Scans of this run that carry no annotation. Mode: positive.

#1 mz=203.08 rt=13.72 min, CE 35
pk 157.08 999; pk 185.12 42

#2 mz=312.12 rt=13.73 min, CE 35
pk 144.07 999; pk 145.09 22

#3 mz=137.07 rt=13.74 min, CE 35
pk 90.02 999; pk 91.13 81; pk 120.05 43; pk 94.99 33; pk 118.94 29; pk 81.02 25

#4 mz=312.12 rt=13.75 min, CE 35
pk 144.03 999

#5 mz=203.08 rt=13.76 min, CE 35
pk 157.10 999; pk 184.97 40

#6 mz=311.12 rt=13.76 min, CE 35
pk 143.99 999; pk 145.04 24

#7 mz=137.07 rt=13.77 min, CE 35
pk 90.04 999; pk 91.09 69; pk 95.01 40; pk 120.01 40; pk 118.94 35; pk 81.12 25; pk 109.00 20

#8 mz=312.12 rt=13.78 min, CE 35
pk 144.03 999; pk 145.02 81

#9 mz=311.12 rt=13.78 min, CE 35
pk 144.05 999; pk 145.12 26

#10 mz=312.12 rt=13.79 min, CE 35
pk 145.06 999; pk 146.08 140; pk 144.07 84

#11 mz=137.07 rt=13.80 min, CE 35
pk 90.02 999; pk 91.16 83; pk 120.08 50; pk 94.98 35; pk 118.97 35; pk 76.07 34; pk 81.10 24

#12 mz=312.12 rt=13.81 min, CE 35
pk 144.06 999; pk 145.15 69

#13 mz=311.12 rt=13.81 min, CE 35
pk 144.07 999

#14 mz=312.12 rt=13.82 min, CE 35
pk 145.05 999; pk 146.08 145; pk 144.07 80; pk 295.15 33

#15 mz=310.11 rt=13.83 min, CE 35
pk 144.05 999; pk 292.22 46; pk 145.06 28; pk 166.17 28; pk 167.21 22

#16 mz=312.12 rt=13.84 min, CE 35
pk 144.04 999; pk 145.06 66

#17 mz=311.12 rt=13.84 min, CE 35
pk 144.03 999; pk 293.24 26; pk 145.07 21

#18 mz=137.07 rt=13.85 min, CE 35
pk 90.01 999; pk 91.13 67; pk 76.06 48; pk 120.05 47; pk 95.12 45; pk 119.09 37; pk 81.04 33

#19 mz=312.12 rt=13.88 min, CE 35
pk 144.06 999; pk 145.09 74

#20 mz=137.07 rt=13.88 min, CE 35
pk 89.99 999; pk 91.13 73; pk 119.99 49; pk 118.98 39; pk 94.97 35; pk 75.99 32; pk 81.07 23; pk 116.24 20

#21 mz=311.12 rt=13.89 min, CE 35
pk 144.01 999; pk 293.08 133; pk 265.25 28; pk 294.23 26; pk 145.12 25; pk 249.28 22

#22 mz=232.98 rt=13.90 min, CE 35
pk 191.86 999; pk 209.83 310; pk 218.05 149; pk 215.16 103; pk 216.08 67; pk 187.08 62; pk 194.92 61; pk 174.19 49; pk 176.95 42; pk 153.09 40; pk 214.40 32

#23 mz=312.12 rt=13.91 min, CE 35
pk 144.02 999; pk 145.08 103; pk 295.11 43; pk 293.20 39; pk 294.14 36; pk 266.22 33; pk 267.20 28; pk 146.11 26; pk 190.20 20

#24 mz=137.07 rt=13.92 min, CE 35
pk 90.04 999; pk 91.14 74; pk 119.97 45; pk 118.93 36; pk 95.06 25; pk 80.99 23

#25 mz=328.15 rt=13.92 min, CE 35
pk 160.07 999; pk 310.24 64; pk 144.15 52; pk 142.08 38; pk 161.11 32; pk 132.11 25

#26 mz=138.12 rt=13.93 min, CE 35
pk 91.04 999; pk 117.21 60; pk 120.05 51; pk 126.15 37; pk 121.04 25

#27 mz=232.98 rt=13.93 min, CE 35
pk 191.90 999; pk 209.87 291; pk 218.02 165; pk 215.08 85; pk 174.19 59; pk 216.14 58; pk 194.96 46; pk 187.09 45; pk 177.10 40; pk 153.00 33; pk 214.13 25

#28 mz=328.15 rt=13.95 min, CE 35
pk 160.07 999; pk 161.11 91; pk 310.29 60; pk 144.14 59; pk 142.05 53; pk 309.34 41; pk 132.09 25; pk 283.23 24; pk 311.14 23; pk 266.18 20

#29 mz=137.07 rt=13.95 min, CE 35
pk 90.01 999; pk 91.05 82; pk 120.06 47; pk 118.97 38; pk 95.01 36; pk 81.06 24

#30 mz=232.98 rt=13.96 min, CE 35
pk 191.85 999; pk 209.88 292; pk 217.95 151; pk 215.09 99; pk 174.25 66; pk 194.96 54; pk 216.21 48; pk 187.12 45; pk 177.02 40; pk 153.08 38; pk 224.17 33; pk 171.28 20

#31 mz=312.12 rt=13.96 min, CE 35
pk 144.01 999; pk 266.15 283; pk 283.98 89; pk 294.21 64; pk 145.05 35; pk 295.12 33; pk 303.05 29

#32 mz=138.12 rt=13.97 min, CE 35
pk 91.06 999; pk 119.98 55; pk 117.18 31; pk 126.16 24

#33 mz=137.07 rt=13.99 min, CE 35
pk 89.98 999; pk 91.03 264; pk 89.00 251; pk 119.00 64; pk 120.11 61; pk 94.99 39; pk 81.08 33; pk 117.87 23; pk 115.59 22

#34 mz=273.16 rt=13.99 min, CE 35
pk 255.17 999; pk 256.21 426; pk 104.93 392; pk 232.04 294; pk 263.94 222; pk 254.51 212; pk 230.94 184; pk 227.10 160; pk 213.14 138; pk 236.72 133; pk 229.32 119; pk 195.13 118; pk 259.27 109; pk 167.06 107; pk 258.28 107; pk 237.39 103; pk 244.66 95; pk 194.04 92; pk 249.73 92; pk 187.08 90; pk 182.04 90; pk 257.19 79

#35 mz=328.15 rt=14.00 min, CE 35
pk 160.09 999; pk 310.24 148; pk 265.22 88; pk 221.87 84; pk 282.09 61; pk 283.25 52; pk 204.15 48; pk 144.06 45; pk 309.62 39; pk 268.07 38; pk 142.12 38; pk 266.20 33; pk 311.19 32; pk 161.21 29; pk 286.11 27; pk 143.04 25; pk 250.09 25; pk 132.13 22; pk 220.11 22

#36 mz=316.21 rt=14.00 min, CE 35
pk 270.04 999; pk 298.15 951; pk 271.09 674; pk 179.08 517; pk 296.09 415; pk 180.09 353; pk 299.17 286; pk 287.49 276; pk 306.96 250; pk 301.32 156; pk 274.42 144; pk 252.58 138; pk 253.32 107; pk 248.29 95; pk 103.21 82; pk 273.31 78; pk 224.23 78; pk 292.63 78; pk 295.34 77; pk 105.19 74; pk 281.05 72; pk 316.24 67

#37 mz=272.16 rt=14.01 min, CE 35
pk 254.11 999; pk 105.01 340; pk 255.19 321; pk 241.87 287; pk 263.02 226; pk 212.07 214; pk 231.01 196; pk 227.18 167; pk 240.26 165; pk 194.10 145; pk 272.20 137; pk 226.22 128; pk 230.33 121; pk 257.24 112; pk 174.15 92; pk 167.10 89; pk 236.19 85; pk 219.78 84; pk 214.23 77; pk 225.22 76; pk 244.29 75; pk 166.09 69

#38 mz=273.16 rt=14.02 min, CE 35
pk 104.94 999; pk 254.00 672; pk 255.10 597; pk 256.11 260; pk 87.06 187; pk 257.11 177; pk 196.19 159; pk 166.99 157; pk 185.87 154; pk 227.23 149; pk 231.08 149; pk 195.09 138; pk 213.09 138; pk 241.45 132; pk 235.99 122; pk 212.12 119; pk 194.05 117; pk 237.04 109; pk 242.18 102; pk 186.88 92; pk 232.03 85; pk 166.22 79

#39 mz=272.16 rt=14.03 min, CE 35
pk 253.99 999; pk 255.16 324; pk 105.03 262; pk 241.56 254; pk 242.26 194; pk 212.02 170; pk 227.25 170; pk 231.04 149; pk 194.11 142; pk 219.99 137; pk 240.32 130; pk 262.83 128; pk 230.32 125; pk 272.29 121; pk 214.25 107; pk 167.16 106; pk 226.53 98; pk 263.99 96; pk 236.28 94; pk 211.28 91; pk 218.02 87; pk 182.03 85

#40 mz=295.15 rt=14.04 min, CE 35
pk 158.08 999; pk 277.13 226; pk 249.12 63; pk 190.95 50; pk 265.31 42; pk 250.02 38; pk 266.31 38; pk 192.04 34; pk 285.85 30; pk 161.19 27; pk 278.17 27; pk 274.19 27; pk 235.28 23; pk 280.31 21; pk 288.85 21; pk 279.15 21; pk 169.02 20; pk 239.24 20

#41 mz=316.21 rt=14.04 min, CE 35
pk 270.16 999; pk 179.06 475; pk 180.15 467; pk 298.17 408; pk 271.18 286; pk 296.22 192; pk 299.11 145; pk 287.38 143; pk 253.25 113; pk 269.34 96; pk 288.07 89; pk 295.59 87; pk 248.28 85; pk 104.93 83; pk 301.36 82; pk 307.29 82; pk 247.53 80; pk 316.37 79; pk 297.25 78; pk 274.29 75; pk 306.67 65; pk 194.17 61

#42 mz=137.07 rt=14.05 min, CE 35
pk 90.01 999; pk 91.04 62; pk 120.01 48; pk 118.98 45; pk 95.07 39; pk 81.14 25

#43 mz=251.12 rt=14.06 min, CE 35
pk 219.67 999; pk 233.14 658; pk 209.05 429; pk 234.19 405; pk 210.17 384; pk 223.16 280; pk 218.23 279; pk 224.14 272; pk 235.09 272; pk 117.09 268; pk 232.19 252; pk 197.48 234; pk 208.29 232; pk 228.32 212; pk 226.96 198; pk 221.04 192; pk 222.17 187; pk 175.03 186; pk 196.17 183; pk 211.00 169; pk 230.45 144; pk 205.11 132

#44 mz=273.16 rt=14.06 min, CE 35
pk 255.14 999; pk 256.10 470; pk 104.93 449; pk 195.13 427; pk 212.97 406; pk 166.77 224; pk 254.52 159; pk 231.06 157; pk 182.06 134; pk 87.03 112; pk 259.40 107; pk 227.09 102; pk 228.19 88; pk 242.82 84; pk 214.06 83; pk 187.07 74; pk 107.03 73; pk 211.17 72; pk 232.14 65; pk 237.21 64; pk 263.52 59; pk 124.96 54

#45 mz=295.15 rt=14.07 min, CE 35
pk 158.13 999; pk 277.21 129; pk 191.23 39; pk 235.10 22; pk 265.13 22; pk 237.13 21

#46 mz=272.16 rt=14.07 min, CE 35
pk 254.04 999; pk 241.81 383; pk 105.00 364; pk 194.08 269; pk 212.08 266; pk 255.12 249; pk 181.10 133; pk 242.78 113; pk 263.41 105; pk 214.20 102; pk 231.09 100; pk 227.26 94; pk 165.98 92; pk 230.14 86; pk 235.87 84; pk 167.07 83; pk 87.02 81; pk 211.39 79; pk 262.66 77; pk 240.41 70; pk 219.95 68; pk 174.23 63

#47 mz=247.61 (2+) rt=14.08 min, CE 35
pk 217.34 999; pk 195.45 280; pk 196.24 61; pk 208.35 48; pk 226.04 32; pk 165.27 28; pk 186.87 27; pk 218.18 24; pk 226.69 21

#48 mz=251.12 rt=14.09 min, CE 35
pk 219.75 999; pk 218.20 597; pk 197.50 540; pk 233.13 517; pk 221.35 402; pk 224.33 397; pk 232.00 351; pk 210.15 311; pk 235.11 289; pk 205.01 275; pk 234.12 268; pk 209.11 208; pk 241.82 196; pk 117.13 182; pk 204.16 182; pk 207.15 176; pk 198.17 175; pk 196.26 171; pk 208.12 150; pk 227.25 149; pk 223.23 144; pk 229.66 141

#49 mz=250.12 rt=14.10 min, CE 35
pk 219.81 999; pk 217.98 313; pk 218.94 249; pk 197.49 233; pk 196.17 164; pk 232.19 157; pk 208.33 138; pk 235.25 131; pk 240.88 114; pk 227.02 110; pk 209.09 108; pk 198.20 98; pk 221.22 93; pk 222.37 59; pk 204.15 54; pk 203.16 44; pk 233.16 44; pk 228.24 43; pk 231.29 39; pk 189.22 36; pk 180.55 34; pk 178.83 33

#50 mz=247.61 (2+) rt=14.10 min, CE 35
pk 217.36 999; pk 195.44 261; pk 196.25 65; pk 208.39 56; pk 226.30 54; pk 218.18 39

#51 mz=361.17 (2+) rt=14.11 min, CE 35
pk 246.99 999; pk 247.77 578; pk 217.02 22

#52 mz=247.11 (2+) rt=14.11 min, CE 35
pk 216.88 999; pk 194.97 240; pk 195.73 109; pk 217.63 97; pk 207.92 54; pk 225.50 37; pk 164.92 26; pk 187.17 24; pk 226.29 23; pk 186.43 21

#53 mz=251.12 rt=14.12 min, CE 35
pk 219.73 999; pk 197.82 572; pk 233.13 462; pk 209.09 419; pk 210.21 357; pk 232.18 347; pk 221.29 302; pk 218.07 278; pk 228.47 272; pk 234.07 266; pk 223.11 249; pk 235.18 222; pk 230.50 214; pk 222.25 205; pk 227.46 201; pk 204.10 190; pk 205.13 187; pk 229.37 186; pk 231.29 161; pk 196.30 159; pk 224.20 150; pk 117.03 149

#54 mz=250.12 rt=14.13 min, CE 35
pk 219.52 999; pk 218.17 702; pk 220.21 415; pk 226.98 297; pk 232.10 286; pk 235.26 232; pk 208.29 224; pk 197.43 217; pk 209.09 143; pk 222.21 141; pk 203.26 138; pk 240.98 134; pk 198.17 113; pk 190.74 94; pk 196.05 92; pk 204.25 89; pk 228.63 83; pk 233.21 73; pk 221.28 70; pk 250.26 68; pk 210.81 68; pk 188.21 58

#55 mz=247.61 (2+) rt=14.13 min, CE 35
pk 217.36 999; pk 195.37 281; pk 196.23 68; pk 208.38 57; pk 226.04 35; pk 218.22 28; pk 226.72 26

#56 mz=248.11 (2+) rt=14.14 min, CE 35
pk 217.78 999; pk 195.87 328; pk 226.50 42; pk 208.56 40; pk 196.80 32; pk 187.70 31

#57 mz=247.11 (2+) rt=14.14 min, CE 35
pk 216.93 999; pk 194.98 244; pk 195.74 128; pk 217.66 115; pk 225.91 58; pk 208.25 34; pk 207.49 31; pk 164.94 28; pk 187.23 25

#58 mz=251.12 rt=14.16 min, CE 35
pk 233.18 999; pk 210.20 903; pk 219.53 824; pk 209.06 805; pk 232.33 651; pk 235.19 588; pk 197.78 523; pk 234.12 485; pk 208.28 483; pk 224.30 467; pk 222.17 461; pk 226.97 437; pk 223.10 404; pk 230.33 402; pk 116.94 386; pk 220.33 376; pk 196.33 336; pk 221.12 331; pk 218.31 321; pk 242.28 319; pk 205.17 291; pk 228.95 274

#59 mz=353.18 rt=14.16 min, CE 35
pk 186.17 999; pk 185.15 853; pk 187.17 282; pk 329.07 85; pk 184.07 55; pk 311.21 52; pk 239.38 21

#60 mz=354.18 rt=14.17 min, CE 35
pk 186.13 999; pk 187.18 531; pk 185.25 122

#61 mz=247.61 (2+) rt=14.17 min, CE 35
pk 217.39 999; pk 195.43 281; pk 196.23 58; pk 208.28 49; pk 229.15 47; pk 187.29 35; pk 124.16 34; pk 226.01 33; pk 218.19 31; pk 226.72 28; pk 230.13 28

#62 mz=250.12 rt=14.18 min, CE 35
pk 227.04 999; pk 209.08 913; pk 203.14 724; pk 208.26 682; pk 235.05 577; pk 232.19 504; pk 240.94 472; pk 233.22 398; pk 191.29 383; pk 218.25 347; pk 222.26 332; pk 219.51 312; pk 221.22 282; pk 250.12 239; pk 204.16 233; pk 241.69 230; pk 220.28 227; pk 197.70 158; pk 205.26 149; pk 234.15 148; pk 228.06 107; pk 198.95 98

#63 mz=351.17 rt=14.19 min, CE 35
pk 186.16 999; pk 185.18 704; pk 187.16 359; pk 184.12 182; pk 311.38 33; pk 329.07 32

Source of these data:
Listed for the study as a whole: Medicago truncatula, blank sample
Mass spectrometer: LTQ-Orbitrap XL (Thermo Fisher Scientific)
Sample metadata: tissue: shoot; organism: Medicago truncatula; cultivar: Jemalong A17
Title: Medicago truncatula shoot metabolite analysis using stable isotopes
